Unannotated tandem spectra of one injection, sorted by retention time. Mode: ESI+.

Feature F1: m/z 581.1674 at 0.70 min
(581.169 100); (480.082 9); (296.174 8); (269.946 9); (251.840 9); (138.055 14);
(126.055 12); (84.045 9); (70.065 17); (51.052 6)

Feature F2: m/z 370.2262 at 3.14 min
(370.228 100); (353.248 4); (351.217 6); (281.171 2); (225.110 2); (147.117 2);
(131.086 2); (130.065 2); (125.096 2); (124.076 2); (123.081 2); (121.101 5);
(119.086 2); (115.037 2); (109.102 3); (107.086 5); (105.070 2); (95.086 6);
(93.070 4); (86.097 5); (84.081 4); (81.070 4); (70.066 4); (69.070 3);
(59.061 3)

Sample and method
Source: Mus musculus
Acquired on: Q Exactive
Study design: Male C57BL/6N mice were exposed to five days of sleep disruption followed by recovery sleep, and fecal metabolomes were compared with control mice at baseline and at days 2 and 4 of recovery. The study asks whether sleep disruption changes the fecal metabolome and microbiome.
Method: C18 UHPLC, Q Exactive, positive mode
Strain: C57BL/6N
Material: feces
Dataset: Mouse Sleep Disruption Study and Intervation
